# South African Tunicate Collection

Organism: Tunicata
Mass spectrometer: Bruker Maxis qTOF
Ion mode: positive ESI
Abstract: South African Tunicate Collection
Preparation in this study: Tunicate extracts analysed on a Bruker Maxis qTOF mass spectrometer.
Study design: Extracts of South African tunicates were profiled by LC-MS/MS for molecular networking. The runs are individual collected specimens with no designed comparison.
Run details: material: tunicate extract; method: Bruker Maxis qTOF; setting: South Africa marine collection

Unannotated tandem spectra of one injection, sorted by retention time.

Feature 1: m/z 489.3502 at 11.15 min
mz 489.3567 rel 100
mz 233.1126 rel 16
mz 487.3068 rel 9
mz 487.3695 rel 8
mz 479.8453 rel 8
mz 167.0741 rel 7
mz 184.0713 rel 7
mz 150.0356 rel 7
mz 155.0700 rel 6
mz 316.7952 rel 6
mz 315.2288 rel 5
mz 179.1086 rel 5
mz 486.3852 rel 5

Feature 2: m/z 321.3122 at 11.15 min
mz 321.3170 rel 100
mz 319.3079 rel 10
mz 303.2941 rel 8
mz 221.2311 rel 7
mz 123.1189 rel 6
mz 195.1769 rel 6

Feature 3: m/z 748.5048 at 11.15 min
mz 748.5108 rel 100
mz 746.5449 rel 19
mz 744.8459 rel 17
mz 233.1763 rel 16
mz 157.1201 rel 16
mz 745.4890 rel 15
mz 184.0720 rel 13
mz 746.4917 rel 13
mz 746.8348 rel 8
mz 744.5751 rel 8
mz 746.0497 rel 8
mz 744.5182 rel 7
mz 191.1290 rel 7
mz 280.1624 rel 7
mz 307.3112 rel 7
mz 349.2368 rel 7
mz 410.7630 rel 7
mz 465.3360 rel 7
mz 598.3887 rel 7
mz 645.9183 rel 7
mz 711.3738 rel 7
mz 360.2492 rel 6

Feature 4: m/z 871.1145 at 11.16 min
mz 871.1213 rel 100
mz 868.8976 rel 41
mz 176.1335 rel 31
mz 215.1453 rel 27
mz 157.1028 rel 25
mz 186.1233 rel 25
mz 175.1337 rel 24
mz 115.0746 rel 22
mz 814.5569 rel 21
mz 184.0695 rel 20
mz 869.5175 rel 20
mz 869.1514 rel 19
mz 868.6464 rel 17
mz 244.1752 rel 17
mz 680.4716 rel 17
mz 862.6238 rel 17
mz 159.1468 rel 16
mz 407.3119 rel 16
mz 868.5744 rel 16
mz 316.6905 rel 16
mz 476.8570 rel 16
mz 834.1885 rel 16

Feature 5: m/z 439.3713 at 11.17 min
mz 439.3755 rel 100
mz 437.3568 rel 24
mz 437.2337 rel 7
mz 243.1687 rel 4
mz 94.8786 rel 3
mz 137.0917 rel 3
mz 226.2639 rel 3
mz 403.7422 rel 3
mz 189.1378 rel 3
mz 436.3370 rel 3

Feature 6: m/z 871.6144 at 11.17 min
mz 871.6225 rel 100
mz 429.2735 rel 34
mz 117.0908 rel 30
mz 175.1324 rel 28
mz 447.3012 rel 28
mz 291.2187 rel 27
mz 291.7265 rel 25
mz 184.0663 rel 23
mz 186.1218 rel 22
mz 862.6190 rel 22
mz 331.2081 rel 21
mz 868.5915 rel 21
mz 868.9088 rel 20
mz 853.5948 rel 19
mz 291.2511 rel 18
mz 273.1924 rel 16
mz 284.2073 rel 16
mz 313.2003 rel 16
mz 787.0179 rel 16
mz 319.6943 rel 16
mz 568.6324 rel 16
mz 233.1743 rel 16

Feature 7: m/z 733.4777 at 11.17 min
mz 733.4859 rel 100
mz 184.0728 rel 24
mz 673.4706 rel 17
mz 253.0744 rel 17
mz 271.0764 rel 17
mz 235.1618 rel 17
mz 561.3356 rel 16
mz 730.5199 rel 16
mz 383.2057 rel 16
mz 279.0850 rel 13
mz 181.0513 rel 12
mz 254.0766 rel 12
mz 495.3214 rel 11
mz 563.3529 rel 10
mz 731.5820 rel 10
mz 297.1731 rel 10
mz 729.4896 rel 10
mz 731.4997 rel 10
mz 157.1190 rel 10
mz 641.9296 rel 9
mz 647.4894 rel 9
mz 206.1441 rel 9

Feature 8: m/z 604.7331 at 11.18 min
mz 604.7388 rel 100
mz 409.2597 rel 31
mz 602.4611 rel 31
mz 491.3171 rel 27
mz 244.1649 rel 26
mz 601.5715 rel 26
mz 117.0906 rel 23
mz 305.8790 rel 20
mz 574.3425 rel 19
mz 315.2029 rel 18
mz 250.1495 rel 18
mz 302.2169 rel 17
mz 587.3606 rel 17
mz 531.2977 rel 17
mz 204.1360 rel 17
mz 417.9028 rel 16
mz 282.1825 rel 16
mz 591.3293 rel 16
mz 340.2297 rel 16
mz 391.2170 rel 15
mz 547.3838 rel 15
mz 273.1925 rel 15

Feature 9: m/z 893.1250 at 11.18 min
mz 893.1298 rel 100
mz 889.5829 rel 45
mz 563.3746 rel 39
mz 179.1165 rel 36
mz 890.5817 rel 33
mz 607.3935 rel 31
mz 175.1310 rel 28
mz 781.5179 rel 28
mz 723.4753 rel 28
mz 889.6443 rel 27
mz 891.1019 rel 25
mz 891.5168 rel 25
mz 891.5603 rel 24
mz 891.1653 rel 24
mz 117.0911 rel 23
mz 551.3279 rel 23
mz 150.0984 rel 22
mz 862.6166 rel 22
mz 226.1742 rel 21
mz 215.1670 rel 21
mz 155.0756 rel 20
mz 176.1362 rel 20

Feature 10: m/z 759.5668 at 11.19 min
mz 759.5726 rel 100
mz 647.4473 rel 21
mz 535.3206 rel 9
mz 184.0724 rel 7
mz 648.4476 rel 7
mz 757.5139 rel 5
mz 649.4560 rel 4
mz 133.0868 rel 3
mz 424.1974 rel 3
mz 592.8623 rel 3
mz 349.2574 rel 3
mz 370.7336 rel 3
mz 511.6732 rel 3
mz 739.4894 rel 3
mz 606.9446 rel 2
mz 736.1239 rel 2
mz 541.3373 rel 2
mz 756.0603 rel 2
mz 293.0624 rel 2
mz 322.3521 rel 2
mz 379.9151 rel 2
mz 439.2926 rel 2

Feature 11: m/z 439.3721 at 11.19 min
mz 439.3743 rel 100
mz 437.3569 rel 14
mz 437.2337 rel 5
mz 242.9853 rel 4
mz 266.2796 rel 4
mz 326.2451 rel 4
mz 187.0723 rel 3
mz 310.2720 rel 3

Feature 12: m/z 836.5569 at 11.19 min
mz 836.5640 rel 100
mz 184.0713 rel 12
mz 834.5775 rel 11
mz 413.2653 rel 8
mz 834.0829 rel 8
mz 115.0733 rel 8
mz 101.0589 rel 8
mz 832.5254 rel 8
mz 331.2321 rel 6
mz 463.9834 rel 6
mz 748.5361 rel 6
mz 765.1543 rel 6
mz 297.1862 rel 6
mz 199.1595 rel 6
mz 833.4859 rel 5
mz 833.5651 rel 5
mz 255.2281 rel 5
mz 833.9052 rel 5
mz 371.2347 rel 4
mz 834.2380 rel 4
mz 769.3503 rel 4
mz 823.5384 rel 4

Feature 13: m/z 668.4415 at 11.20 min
mz 668.4436 rel 100
mz 666.8006 rel 26
mz 666.4565 rel 16
mz 666.6249 rel 14
mz 311.2939 rel 11
mz 666.3452 rel 11
mz 605.4267 rel 10
mz 302.2164 rel 9
mz 666.9169 rel 8
mz 535.9741 rel 8
mz 326.2092 rel 8
mz 329.8653 rel 8
mz 306.1812 rel 8
mz 345.2179 rel 8
mz 243.8199 rel 8
mz 664.7986 rel 8
mz 334.2064 rel 7
mz 663.4506 rel 7
mz 223.1511 rel 7
mz 343.7089 rel 7
mz 620.0873 rel 7
mz 660.4726 rel 7

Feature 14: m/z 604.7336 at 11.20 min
mz 604.7390 rel 100
mz 602.4604 rel 23
mz 602.3982 rel 23
mz 601.4537 rel 21
mz 184.0759 rel 20
mz 602.5629 rel 18
mz 297.2778 rel 17
mz 601.6448 rel 17
mz 602.6486 rel 17
mz 107.0698 rel 14
mz 517.8369 rel 13
mz 576.3575 rel 13
mz 237.1521 rel 13
mz 344.9002 rel 13
mz 358.8221 rel 13
mz 598.7995 rel 13
mz 108.0888 rel 13
mz 117.0918 rel 13
mz 371.2364 rel 13
mz 247.8299 rel 12
mz 597.4068 rel 11
mz 597.7438 rel 10

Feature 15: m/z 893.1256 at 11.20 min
mz 893.1367 rel 100
mz 737.4878 rel 54
mz 375.2390 rel 53
mz 891.1626 rel 48
mz 891.4367 rel 45
mz 795.5259 rel 42
mz 331.7390 rel 40
mz 723.4929 rel 39
mz 889.5798 rel 39
mz 831.5311 rel 39
mz 890.2543 rel 38
mz 186.1206 rel 37
mz 245.9518 rel 36
mz 421.2018 rel 36
mz 469.3150 rel 36
mz 539.8529 rel 35
mz 611.4017 rel 35
mz 622.4202 rel 33
mz 117.0928 rel 32
mz 889.0867 rel 32
mz 891.6226 rel 31
mz 157.1228 rel 30

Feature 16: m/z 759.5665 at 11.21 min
mz 759.5720 rel 100
mz 647.4456 rel 25
mz 535.3265 rel 13
mz 648.4569 rel 10
mz 517.3285 rel 5
mz 649.4420 rel 4
mz 536.3306 rel 3
mz 355.0654 rel 3
mz 756.4991 rel 3
mz 433.2623 rel 3
mz 521.3321 rel 3
mz 117.0935 rel 3
mz 332.1781 rel 3
mz 311.0767 rel 3
mz 728.1448 rel 2
mz 757.0063 rel 2
mz 449.2697 rel 2
mz 152.0933 rel 2
mz 757.5236 rel 2
mz 104.1108 rel 2
mz 184.0719 rel 2
mz 727.1593 rel 2

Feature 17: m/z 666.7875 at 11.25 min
mz 664.4739 rel 100
mz 552.3568 rel 57
mz 333.1697 rel 50
mz 283.2598 rel 48
mz 663.4474 rel 35
mz 271.1895 rel 29
mz 666.7955 rel 28
mz 660.7256 rel 24
mz 244.1781 rel 22
mz 505.3339 rel 22
mz 273.1835 rel 21
mz 119.0866 rel 21
mz 429.2769 rel 21
mz 309.2862 rel 20
mz 270.1588 rel 20
mz 141.8854 rel 19
mz 267.8377 rel 19
mz 433.2724 rel 19
mz 507.3636 rel 19
mz 650.0059 rel 19
mz 663.6390 rel 19
mz 396.2479 rel 19

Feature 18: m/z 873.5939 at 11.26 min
mz 873.5947 rel 100
mz 871.1141 rel 11
mz 871.6085 rel 8
mz 389.2473 rel 3
mz 117.0906 rel 3
mz 621.4183 rel 3
mz 157.1065 rel 2
mz 186.1252 rel 2
mz 215.1508 rel 2
mz 563.3788 rel 2
mz 233.1734 rel 2
mz 871.1903 rel 2
mz 737.5018 rel 2
mz 331.2077 rel 2
mz 679.4562 rel 2
mz 447.2896 rel 2
mz 206.1373 rel 2
mz 505.3284 rel 2
mz 622.4127 rel 2
mz 619.3965 rel 2
mz 870.6167 rel 2
mz 869.5804 rel 1

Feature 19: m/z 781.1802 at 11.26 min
mz 781.1829 rel 100
mz 225.0442 rel 15
mz 355.0677 rel 13
mz 357.0639 rel 12
mz 373.0971 rel 11
mz 372.0987 rel 11
mz 299.0629 rel 11
mz 446.1180 rel 10
mz 356.0677 rel 9
mz 371.1031 rel 9
mz 287.0083 rel 8
mz 445.1204 rel 8
mz 358.0688 rel 8
mz 223.0582 rel 7
mz 504.1030 rel 7
mz 300.0592 rel 6
mz 282.0499 rel 6
mz 356.1096 rel 6
mz 301.0617 rel 5
mz 361.0227 rel 5
mz 285.0079 rel 5
mz 359.0303 rel 5

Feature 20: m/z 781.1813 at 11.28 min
mz 781.1838 rel 100
mz 355.0680 rel 8
mz 371.0985 rel 8
mz 357.0686 rel 7
mz 356.0702 rel 6
mz 447.1171 rel 6
mz 372.0995 rel 6
mz 299.0644 rel 5
mz 281.0505 rel 5
mz 373.0981 rel 5
mz 285.0091 rel 5
mz 287.0067 rel 5
mz 359.0266 rel 5
mz 223.0656 rel 5
mz 300.0612 rel 4
mz 360.0271 rel 4
mz 149.0464 rel 4
mz 446.1197 rel 4
mz 282.0489 rel 4
mz 225.0436 rel 4
mz 301.0595 rel 3
mz 429.0857 rel 3

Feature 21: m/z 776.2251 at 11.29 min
mz 371.1002 rel 100
mz 355.0681 rel 45
mz 445.1195 rel 39
mz 223.0638 rel 27
mz 299.0617 rel 27
mz 285.0094 rel 24
mz 372.1019 rel 20
mz 359.0259 rel 20
mz 356.0700 rel 20
mz 373.0970 rel 18
mz 503.1054 rel 17
mz 281.0503 rel 17
mz 446.1203 rel 16
mz 429.0871 rel 15
mz 266.9998 rel 15
mz 776.2248 rel 15
mz 341.0173 rel 15
mz 300.0627 rel 14
mz 297.0820 rel 13
mz 225.0452 rel 12
mz 447.1147 rel 12
mz 357.0711 rel 11

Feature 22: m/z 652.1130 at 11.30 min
mz 652.1161 rel 100
mz 648.4135 rel 70
mz 649.4419 rel 68
mz 463.2835 rel 68
mz 650.4474 rel 61
mz 648.7435 rel 59
mz 337.1038 rel 50
mz 272.8359 rel 48
mz 311.2091 rel 48
mz 648.9450 rel 46
mz 648.6021 rel 46
mz 646.1111 rel 45
mz 649.5674 rel 45
mz 332.7102 rel 44
mz 545.4072 rel 43
mz 447.3125 rel 42
mz 563.3898 rel 41
mz 209.2132 rel 40
mz 305.8713 rel 40
mz 474.2868 rel 40
mz 311.2863 rel 39
mz 549.3763 rel 39

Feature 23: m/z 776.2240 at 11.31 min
mz 355.0703 rel 100
mz 371.1011 rel 69
mz 285.0115 rel 68
mz 359.0290 rel 44
mz 223.0643 rel 44
mz 281.0539 rel 43
mz 299.0645 rel 40
mz 445.1216 rel 35
mz 341.0171 rel 33
mz 357.0678 rel 33
mz 356.0700 rel 30
mz 297.0828 rel 26
mz 225.0438 rel 25
mz 373.0959 rel 24
mz 300.0623 rel 23
mz 372.1005 rel 23
mz 431.0926 rel 21
mz 207.0339 rel 21
mz 267.0005 rel 17
mz 149.0456 rel 17
mz 342.0249 rel 15
mz 287.0123 rel 15

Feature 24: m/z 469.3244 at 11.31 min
mz 469.3284 rel 100
mz 467.3785 rel 21
mz 467.0977 rel 9
mz 420.0243 rel 5
mz 467.4957 rel 5
mz 426.3516 rel 4

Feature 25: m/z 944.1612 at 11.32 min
mz 944.1667 rel 100
mz 185.1167 rel 57
mz 941.6345 rel 49
mz 117.0900 rel 44
mz 939.6348 rel 43
mz 940.1436 rel 43
mz 941.5942 rel 38
mz 942.6500 rel 38
mz 523.2381 rel 35
mz 892.5701 rel 35
mz 594.4050 rel 33
mz 119.1000 rel 33
mz 309.2941 rel 33
mz 519.4464 rel 33
mz 939.1457 rel 33
mz 99.0737 rel 32
mz 291.2190 rel 32
mz 647.4497 rel 32
mz 651.4695 rel 32
mz 146.1004 rel 31
mz 710.4658 rel 31
mz 619.4032 rel 31

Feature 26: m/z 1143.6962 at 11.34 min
mz 1143.7124 rel 100
mz 973.8052 rel 8
mz 1139.7682 rel 8
mz 1065.7327 rel 7
mz 1141.8436 rel 7
mz 729.2922 rel 7
mz 1064.2739 rel 6
mz 319.1335 rel 6
mz 220.1803 rel 6
mz 564.2196 rel 6
mz 415.1852 rel 5
mz 786.3436 rel 5
mz 565.2141 rel 5
mz 676.3544 rel 4
mz 700.4638 rel 4
mz 1140.7676 rel 4

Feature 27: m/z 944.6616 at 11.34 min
mz 944.6691 rel 100
mz 469.3218 rel 83
mz 942.6183 rel 60
mz 768.5027 rel 52
mz 941.7191 rel 48
mz 186.1186 rel 45
mz 942.7017 rel 44
mz 535.3530 rel 43
mz 433.2739 rel 40
mz 477.3216 rel 38
mz 767.5381 rel 36
mz 795.5435 rel 34
mz 620.6844 rel 34
mz 146.1294 rel 33
mz 867.4562 rel 33
mz 757.1193 rel 33
mz 320.2430 rel 32
mz 172.1083 rel 31
mz 179.1159 rel 31
mz 204.1450 rel 31
mz 651.4328 rel 31
mz 698.5348 rel 31

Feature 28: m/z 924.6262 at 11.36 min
mz 924.6364 rel 100
mz 922.6691 rel 22
mz 922.1550 rel 18
mz 233.1715 rel 12
mz 922.0159 rel 11
mz 505.3414 rel 11
mz 469.3221 rel 10
mz 921.5775 rel 10
mz 921.6451 rel 10
mz 175.1295 rel 10
mz 176.1358 rel 9
mz 923.0030 rel 9
mz 763.4836 rel 8
mz 918.0099 rel 8
mz 400.3066 rel 8
mz 920.5855 rel 8
mz 873.2253 rel 7
mz 389.2556 rel 7
mz 117.0882 rel 7
mz 236.9913 rel 7
mz 186.1253 rel 7
mz 273.1894 rel 7

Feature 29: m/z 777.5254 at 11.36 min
mz 777.5345 rel 100
mz 775.5393 rel 17
mz 184.0749 rel 14
mz 775.0689 rel 12
mz 157.1263 rel 8
mz 736.7922 rel 6
mz 429.2836 rel 6
mz 774.4164 rel 6
mz 339.2121 rel 6
mz 498.6820 rel 5
mz 275.1884 rel 5
mz 299.0630 rel 5
mz 330.8903 rel 5
mz 521.1309 rel 5
mz 300.2231 rel 5
mz 273.1861 rel 5
mz 322.2147 rel 5
mz 491.2839 rel 5
mz 775.6577 rel 5
mz 355.0803 rel 4
mz 774.5997 rel 4
mz 775.4390 rel 4

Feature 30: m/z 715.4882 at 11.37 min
mz 715.4954 rel 100
mz 713.5217 rel 68
mz 712.1437 rel 36
mz 713.4692 rel 36
mz 233.1731 rel 33
mz 461.3057 rel 32
mz 712.9789 rel 31
mz 711.4383 rel 26
mz 352.2468 rel 25
mz 409.2819 rel 25
mz 606.9091 rel 25
mz 345.2348 rel 24
mz 713.9473 rel 24
mz 360.2459 rel 23
mz 712.6705 rel 23
mz 289.6999 rel 23
mz 380.2469 rel 22
mz 439.9640 rel 22
mz 380.7629 rel 22
mz 232.1331 rel 21
mz 316.1932 rel 21
mz 322.2183 rel 21

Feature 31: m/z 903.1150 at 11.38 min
mz 903.1243 rel 100
mz 900.6465 rel 20
mz 901.6136 rel 18
mz 900.1507 rel 11
mz 899.6168 rel 11
mz 900.6020 rel 10
mz 901.1431 rel 10
mz 349.1239 rel 9
mz 117.0925 rel 7
mz 175.1347 rel 7
mz 233.1774 rel 6
mz 394.2260 rel 5
mz 292.2240 rel 5
mz 842.5856 rel 5
mz 157.1063 rel 4
mz 350.1273 rel 4
mz 899.0673 rel 4
mz 206.1451 rel 4
mz 210.1276 rel 4
mz 901.0419 rel 4
mz 194.1353 rel 4
mz 409.1530 rel 4

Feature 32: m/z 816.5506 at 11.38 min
mz 816.5579 rel 100
mz 323.1144 rel 73
mz 305.1025 rel 48
mz 759.4968 rel 32
mz 277.1066 rel 32
mz 814.5542 rel 31
mz 813.5461 rel 31
mz 259.1008 rel 26
mz 287.0868 rel 24
mz 756.5420 rel 21
mz 263.0910 rel 21
mz 293.1727 rel 20
mz 283.1188 rel 20
mz 699.4815 rel 20
mz 760.5020 rel 19
mz 324.1100 rel 19
mz 561.3513 rel 18
mz 700.4637 rel 18
mz 265.1075 rel 17
mz 647.5626 rel 17
mz 241.0847 rel 16
mz 295.1221 rel 15

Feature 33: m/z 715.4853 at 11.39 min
mz 713.5090 rel 100
mz 712.4818 rel 94
mz 496.3206 rel 74
mz 389.2527 rel 63
mz 377.2049 rel 58
mz 711.4513 rel 56
mz 322.1954 rel 52
mz 706.9296 rel 52
mz 712.6374 rel 50
mz 570.8853 rel 50
mz 349.7728 rel 49
mz 436.3133 rel 48
mz 412.0021 rel 47
mz 553.3592 rel 47
mz 338.7069 rel 46
mz 360.2536 rel 46
mz 172.1081 rel 45
mz 315.8775 rel 45
mz 611.4351 rel 44
mz 489.3024 rel 44
mz 713.9677 rel 44
mz 461.3159 rel 42

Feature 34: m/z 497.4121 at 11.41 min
mz 497.4183 rel 100
mz 495.4047 rel 29
mz 155.1007 rel 4
mz 151.0750 rel 3
mz 495.1698 rel 3
mz 329.1663 rel 3
mz 224.0472 rel 3
mz 338.7970 rel 2
mz 494.5671 rel 2
mz 495.2464 rel 2

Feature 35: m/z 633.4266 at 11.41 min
mz 523.3246 rel 100
mz 630.5220 rel 84
mz 631.4929 rel 84
mz 521.3088 rel 83
mz 233.1761 rel 81
mz 453.2949 rel 67
mz 118.0843 rel 66
mz 195.0642 rel 64
mz 596.4099 rel 62
mz 609.7567 rel 60
mz 519.3472 rel 58
mz 524.3275 rel 57
mz 213.1419 rel 54
mz 383.2538 rel 53
mz 273.6953 rel 52
mz 631.3925 rel 51
mz 445.7808 rel 50
mz 561.8486 rel 50
mz 252.8879 rel 48
mz 255.1657 rel 44
mz 509.3363 rel 42
mz 579.3914 rel 42

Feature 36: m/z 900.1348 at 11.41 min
mz 900.1432 rel 100
mz 175.1362 rel 45
mz 897.6213 rel 29
mz 898.5834 rel 26
mz 117.0900 rel 21
mz 896.5472 rel 18
mz 447.2891 rel 18
mz 506.3314 rel 17
mz 896.8185 rel 17
mz 186.1193 rel 16
mz 233.1739 rel 15
mz 666.9825 rel 15
mz 737.4813 rel 14
mz 853.5674 rel 14
mz 337.1268 rel 14
mz 896.0874 rel 14
mz 235.1696 rel 14
mz 455.3084 rel 14
mz 598.4078 rel 14
mz 339.1945 rel 14
mz 370.1533 rel 14
mz 509.3745 rel 14

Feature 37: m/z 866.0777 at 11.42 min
mz 866.0858 rel 100
mz 864.5696 rel 21
mz 863.6241 rel 20
mz 101.0589 rel 19
mz 864.0999 rel 17
mz 294.6967 rel 16
mz 832.6666 rel 10
mz 530.3734 rel 9
mz 159.0978 rel 9
mz 819.3428 rel 8
mz 862.5923 rel 8
mz 175.1087 rel 8
mz 863.1009 rel 8
mz 704.5979 rel 8
mz 506.8909 rel 8
mz 809.8578 rel 8
mz 475.3899 rel 8
mz 861.5627 rel 8
mz 863.4897 rel 7
mz 244.1704 rel 6
mz 862.1357 rel 6
mz 184.0779 rel 6

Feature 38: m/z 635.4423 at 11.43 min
mz 635.4453 rel 100
mz 633.4304 rel 43
mz 523.3220 rel 15
mz 469.3651 rel 12
mz 264.2614 rel 11
mz 411.2035 rel 11
mz 521.3099 rel 11
mz 175.1354 rel 9
mz 609.4033 rel 9
mz 608.7241 rel 8
mz 524.3290 rel 8
mz 117.0874 rel 8
mz 311.1986 rel 7
mz 438.8146 rel 7
mz 248.1618 rel 7
mz 582.7939 rel 7
mz 409.1873 rel 6
mz 551.3726 rel 6
mz 633.3203 rel 5
mz 449.2430 rel 5
mz 522.3030 rel 5
mz 600.5390 rel 5

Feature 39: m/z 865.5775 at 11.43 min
mz 865.5804 rel 100
mz 863.6092 rel 16
mz 863.1023 rel 14
mz 157.1202 rel 12
mz 737.4892 rel 9
mz 862.5745 rel 9
mz 862.7022 rel 8
mz 101.0628 rel 7
mz 233.1760 rel 6
mz 283.2652 rel 6
mz 217.1431 rel 6
mz 100.0815 rel 6
mz 273.1884 rel 6
mz 301.1947 rel 6
mz 404.2169 rel 6
mz 863.2434 rel 6
mz 861.5672 rel 5
mz 175.1335 rel 5
mz 862.1305 rel 5
mz 469.3840 rel 4
mz 563.3699 rel 4
mz 863.7422 rel 4

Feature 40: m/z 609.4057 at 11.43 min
mz 609.4106 rel 100
mz 607.4351 rel 22
mz 305.8678 rel 20
mz 563.3838 rel 19
mz 244.1708 rel 17
mz 325.2147 rel 16
mz 186.1269 rel 15
mz 215.1436 rel 14
mz 482.3204 rel 13
mz 606.5585 rel 12
mz 311.2618 rel 12
mz 255.1620 rel 12
mz 100.0835 rel 11
mz 325.8786 rel 11
mz 182.0656 rel 11
mz 592.5047 rel 11
mz 215.2044 rel 11
mz 235.1619 rel 10
mz 267.8460 rel 10
mz 159.1460 rel 10
mz 607.5743 rel 10
mz 137.1065 rel 10

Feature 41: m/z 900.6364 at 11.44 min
mz 900.6404 rel 100
mz 175.1348 rel 26
mz 186.1220 rel 17
mz 734.4738 rel 15
mz 117.0888 rel 13
mz 176.1411 rel 13
mz 215.1438 rel 13
mz 389.2437 rel 13
mz 503.3177 rel 12
mz 898.1802 rel 12
mz 233.1788 rel 11
mz 678.4409 rel 11
mz 897.6125 rel 11
mz 733.4827 rel 10
mz 853.5786 rel 10
mz 895.9417 rel 10
mz 505.3334 rel 10
mz 206.1408 rel 10
mz 406.1866 rel 10
mz 512.5325 rel 10
mz 527.3887 rel 9
mz 621.4171 rel 9

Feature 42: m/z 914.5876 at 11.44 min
mz 914.5967 rel 100
mz 273.1913 rel 19
mz 607.4048 rel 16
mz 175.1332 rel 14
mz 360.2457 rel 14
mz 418.1845 rel 13
mz 912.6104 rel 13
mz 665.4488 rel 13
mz 244.1640 rel 12
mz 911.6309 rel 12
mz 360.1815 rel 11
mz 796.5503 rel 11
mz 348.1790 rel 11
mz 302.2024 rel 11
mz 400.1751 rel 11
mz 505.3348 rel 10
mz 401.1798 rel 10
mz 855.5814 rel 10
mz 857.6005 rel 10
mz 469.3163 rel 10
mz 630.3209 rel 10
mz 378.1991 rel 9

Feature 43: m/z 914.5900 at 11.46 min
mz 914.5970 rel 100
mz 273.1852 rel 24
mz 331.2289 rel 17
mz 378.1873 rel 16
mz 418.1885 rel 16
mz 854.5812 rel 15
mz 354.1799 rel 14
mz 911.6268 rel 13
mz 175.1308 rel 13
mz 418.7882 rel 12
mz 856.5853 rel 12
mz 382.1605 rel 12
mz 744.4750 rel 11
mz 360.1855 rel 11
mz 379.7887 rel 11
mz 186.1276 rel 10
mz 389.2517 rel 10
mz 117.0922 rel 10
mz 326.1750 rel 9
mz 372.1869 rel 9
mz 527.8683 rel 9
mz 855.5688 rel 9

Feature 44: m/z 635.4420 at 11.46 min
mz 635.4509 rel 100
mz 633.4395 rel 78
mz 521.3096 rel 23
mz 523.3229 rel 20
mz 311.2919 rel 8
mz 511.3649 rel 8
mz 409.1849 rel 7
mz 603.8691 rel 7
mz 410.1920 rel 7
mz 609.7479 rel 7
mz 208.1459 rel 6
mz 335.1121 rel 6
mz 524.3239 rel 6
mz 621.4395 rel 6
mz 632.4738 rel 6
mz 575.3916 rel 5
mz 283.2660 rel 5
mz 393.1812 rel 5
mz 122.0938 rel 5
mz 233.1705 rel 5
mz 353.2314 rel 5

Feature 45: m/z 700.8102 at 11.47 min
mz 700.8173 rel 100
mz 697.4605 rel 66
mz 699.0090 rel 59
mz 151.0864 rel 48
mz 698.4853 rel 44
mz 697.9648 rel 39
mz 490.3268 rel 34
mz 381.7368 rel 33
mz 697.8672 rel 31
mz 408.7659 rel 31
mz 694.5331 rel 31
mz 410.2631 rel 31
mz 528.8904 rel 31
mz 522.3110 rel 30
mz 180.1101 rel 28
mz 200.1158 rel 28
mz 417.2617 rel 28
mz 662.1119 rel 28
mz 251.1608 rel 27
mz 427.3195 rel 27
mz 500.3257 rel 27
mz 186.1311 rel 26

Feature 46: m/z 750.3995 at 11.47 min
mz 709.3849 rel 100
mz 711.3828 rel 50
mz 710.3873 rel 43
mz 712.3864 rel 20
mz 748.5358 rel 8
mz 713.3860 rel 5
mz 693.3541 rel 4

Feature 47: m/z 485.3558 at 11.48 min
mz 485.3615 rel 100
mz 483.3516 rel 17
mz 179.1068 rel 11
mz 223.1346 rel 10
mz 483.4184 rel 8
mz 262.9296 rel 7
mz 266.2617 rel 7
mz 482.2805 rel 6
mz 483.2621 rel 5

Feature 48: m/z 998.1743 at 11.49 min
mz 995.6947 rel 100
mz 994.6979 rel 80
mz 996.2136 rel 75
mz 554.4031 rel 72
mz 995.1973 rel 71
mz 996.5697 rel 68
mz 553.3897 rel 58
mz 394.2535 rel 56
mz 727.7454 rel 56
mz 828.5870 rel 48
mz 995.0006 rel 47
mz 117.0922 rel 46
mz 545.3785 rel 43
mz 255.2347 rel 38
mz 549.3636 rel 38
mz 925.1590 rel 38

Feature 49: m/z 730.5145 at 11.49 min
mz 279.0872 rel 100
mz 673.4637 rel 81
mz 297.0974 rel 62
mz 561.3389 rel 55
mz 261.0780 rel 51
mz 621.3654 rel 44
mz 207.1025 rel 42
mz 674.4752 rel 39
mz 233.0818 rel 37
mz 728.5192 rel 33
mz 293.1783 rel 28
mz 562.3406 rel 27
mz 618.3940 rel 25
mz 205.0842 rel 24
mz 449.2144 rel 23
mz 184.0731 rel 22
mz 221.0835 rel 21
mz 233.1189 rel 19
mz 215.0662 rel 19
mz 219.0655 rel 18
mz 728.5825 rel 17
mz 409.2245 rel 16

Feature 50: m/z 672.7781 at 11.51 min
mz 672.7801 rel 100
mz 223.0649 rel 17
mz 671.1252 rel 16
mz 233.1708 rel 15
mz 671.2495 rel 11
mz 491.3221 rel 11
mz 300.0628 rel 10
mz 669.4764 rel 10
mz 423.2859 rel 10
mz 297.0868 rel 9
mz 230.1511 rel 9
mz 146.1171 rel 9
mz 665.7915 rel 9
mz 273.1877 rel 8
mz 427.2478 rel 8
mz 194.1174 rel 8
mz 356.0694 rel 8
mz 664.1167 rel 8
mz 364.2447 rel 8
mz 286.8583 rel 8
mz 670.4135 rel 8
mz 424.3054 rel 8

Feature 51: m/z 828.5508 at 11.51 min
mz 828.5572 rel 100
mz 334.1628 rel 27
mz 768.5237 rel 22
mz 770.5347 rel 19
mz 374.1562 rel 18
mz 313.1807 rel 18
mz 769.5288 rel 17
mz 328.1569 rel 17
mz 335.1693 rel 16
mz 314.1833 rel 14
mz 716.4230 rel 13
mz 825.5922 rel 12
mz 658.4301 rel 11
mz 302.1857 rel 10
mz 553.3812 rel 10
mz 288.1575 rel 10
mz 295.1169 rel 10
mz 709.3839 rel 10
mz 306.1746 rel 9
mz 504.2861 rel 8
mz 330.1725 rel 8
mz 375.1632 rel 8

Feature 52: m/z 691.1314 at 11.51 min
mz 691.1370 rel 100
mz 687.7902 rel 59
mz 687.4556 rel 40
mz 688.1285 rel 29
mz 688.4609 rel 29
mz 373.0967 rel 16
mz 689.5090 rel 11
mz 688.7950 rel 11
mz 553.3903 rel 10
mz 356.0692 rel 9
mz 687.1355 rel 9
mz 687.0312 rel 8
mz 224.0691 rel 8
mz 282.0502 rel 8
mz 375.0849 rel 7
mz 285.0019 rel 7
mz 688.7249 rel 7
mz 688.5893 rel 7
mz 369.2225 rel 7
mz 177.1228 rel 6
mz 688.6533 rel 6
mz 225.0407 rel 6

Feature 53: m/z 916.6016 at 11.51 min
mz 916.6087 rel 100
mz 914.5903 rel 51
mz 913.6339 rel 20
mz 856.5932 rel 16
mz 360.1845 rel 15
mz 332.1896 rel 12
mz 378.1922 rel 12
mz 321.1327 rel 11
mz 912.6318 rel 10
mz 314.1754 rel 10
mz 400.1783 rel 10
mz 563.3664 rel 9
mz 354.1673 rel 9
mz 244.1647 rel 9
mz 857.5909 rel 9
mz 273.1898 rel 8
mz 553.3776 rel 8
mz 418.1779 rel 8
mz 215.1449 rel 8
mz 342.1817 rel 8
mz 854.5717 rel 6
mz 302.2098 rel 6

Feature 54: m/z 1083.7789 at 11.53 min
mz 553.3896 rel 100
mz 313.1815 rel 40
mz 554.3927 rel 34
mz 555.3929 rel 7
mz 314.1844 rel 5

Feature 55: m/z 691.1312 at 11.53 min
mz 691.1348 rel 100
mz 687.7951 rel 44
mz 688.1279 rel 23
mz 687.4622 rel 18
mz 357.0642 rel 10
mz 689.5053 rel 10
mz 688.1846 rel 8
mz 553.3831 rel 8
mz 305.8753 rel 7
mz 688.4681 rel 7
mz 373.0930 rel 7
mz 372.1072 rel 7
mz 300.0646 rel 7
mz 355.0692 rel 7
mz 299.0606 rel 6
mz 689.1894 rel 6
mz 688.7984 rel 6
mz 207.0314 rel 5
mz 490.3146 rel 5
mz 577.3773 rel 5
mz 224.0628 rel 5
mz 227.0403 rel 5

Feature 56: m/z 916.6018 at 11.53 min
mz 916.6109 rel 100
mz 914.5943 rel 51
mz 856.5909 rel 23
mz 360.1776 rel 19
mz 857.6008 rel 19
mz 912.6226 rel 18
mz 378.1870 rel 17
mz 381.1675 rel 16
mz 744.4600 rel 15
mz 379.1980 rel 15
mz 418.1811 rel 14
mz 545.3571 rel 14
mz 157.1304 rel 13
mz 321.1366 rel 13
mz 382.2604 rel 12
mz 330.1763 rel 12
mz 268.1698 rel 11
mz 117.0868 rel 10
mz 396.1910 rel 10
mz 665.4316 rel 9
mz 727.4842 rel 9
mz 858.6064 rel 9

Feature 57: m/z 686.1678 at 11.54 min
mz 371.1003 rel 100
mz 223.0632 rel 74
mz 299.0624 rel 68
mz 372.1015 rel 65
mz 355.0717 rel 63
mz 356.0677 rel 54
mz 285.0111 rel 53
mz 281.0502 rel 47
mz 225.0456 rel 45
mz 207.0344 rel 34
mz 359.0268 rel 30
mz 554.3934 rel 26
mz 301.0623 rel 21
mz 553.3890 rel 21
mz 565.3502 rel 21
mz 286.0146 rel 20
mz 300.0590 rel 19
mz 373.0887 rel 19
mz 297.0819 rel 18
mz 341.0253 rel 18
mz 351.2251 rel 18
mz 468.7986 rel 18

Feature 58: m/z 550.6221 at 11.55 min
mz 313.1931 rel 100
mz 314.1968 rel 18
mz 180.1103 rel 11
mz 503.8421 rel 8
mz 548.4460 rel 7
mz 317.8041 rel 6
mz 547.7756 rel 6
mz 210.2011 rel 6
mz 232.1625 rel 6
mz 299.0793 rel 5
mz 318.7925 rel 5
mz 211.1951 rel 5
mz 299.3655 rel 5
mz 282.2891 rel 4
mz 508.0993 rel 4
mz 263.2106 rel 4
mz 315.1895 rel 4
mz 336.8224 rel 4

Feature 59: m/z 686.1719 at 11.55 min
mz 371.1174 rel 100
mz 355.0859 rel 67
mz 223.0735 rel 42
mz 356.0874 rel 35
mz 357.0831 rel 32
mz 372.1209 rel 31
mz 299.0751 rel 25
mz 285.0247 rel 19
mz 281.0650 rel 16
mz 381.2480 rel 16
mz 207.0406 rel 15
mz 684.4484 rel 15
mz 225.0506 rel 14
mz 225.0801 rel 14
mz 267.0161 rel 13
mz 373.1129 rel 13
mz 300.0723 rel 12
mz 233.1881 rel 12
mz 301.0745 rel 12
mz 374.1136 rel 12
mz 432.0977 rel 11
mz 429.1059 rel 11

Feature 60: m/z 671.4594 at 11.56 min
mz 356.0901 rel 100
mz 371.1121 rel 72
mz 285.0161 rel 69
mz 357.0862 rel 65
mz 668.6488 rel 61
mz 355.0900 rel 60
mz 299.0705 rel 53
mz 380.2569 rel 49
mz 405.2617 rel 48
mz 521.3480 rel 47
mz 373.1110 rel 46
mz 475.8289 rel 45
mz 223.0822 rel 44
mz 603.4402 rel 42
mz 430.1032 rel 39
mz 668.6065 rel 39
mz 493.3759 rel 39
mz 668.9923 rel 38
mz 372.1218 rel 38
mz 286.0189 rel 37
mz 654.1523 rel 37
mz 663.5455 rel 37

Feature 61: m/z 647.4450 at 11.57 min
mz 535.3474 rel 100
mz 536.3531 rel 69
mz 423.2158 rel 49
mz 347.1906 rel 44
mz 441.3083 rel 38
mz 211.0694 rel 36
mz 189.1728 rel 23
mz 190.1288 rel 23
mz 348.1990 rel 23
mz 591.4135 rel 22
mz 304.1693 rel 21
mz 147.1232 rel 21
mz 645.5085 rel 20
mz 291.1257 rel 18
mz 286.1540 rel 17
mz 405.2041 rel 17
mz 245.1273 rel 16
mz 479.2762 rel 16
mz 475.3310 rel 13
mz 244.1811 rel 12
mz 193.0582 rel 12
mz 322.1880 rel 12

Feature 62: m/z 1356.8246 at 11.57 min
mz 709.4061 rel 100
mz 711.4123 rel 58
mz 710.4118 rel 55
mz 712.4144 rel 38
mz 733.5090 rel 17
mz 710.5223 rel 8
mz 647.4847 rel 7
mz 711.4868 rel 6
mz 831.6072 rel 5
mz 1355.0537 rel 4
mz 732.5314 rel 4
mz 734.5168 rel 4

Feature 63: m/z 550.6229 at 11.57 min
mz 313.1966 rel 100
mz 298.3569 rel 51
mz 548.5406 rel 42
mz 503.8485 rel 41
mz 547.3984 rel 39
mz 547.5451 rel 33
mz 484.8451 rel 32
mz 105.0760 rel 26
mz 211.2008 rel 26
mz 263.2082 rel 26
mz 282.2904 rel 26
mz 332.8227 rel 25
mz 315.1841 rel 23
mz 180.1110 rel 22
mz 314.2009 rel 21
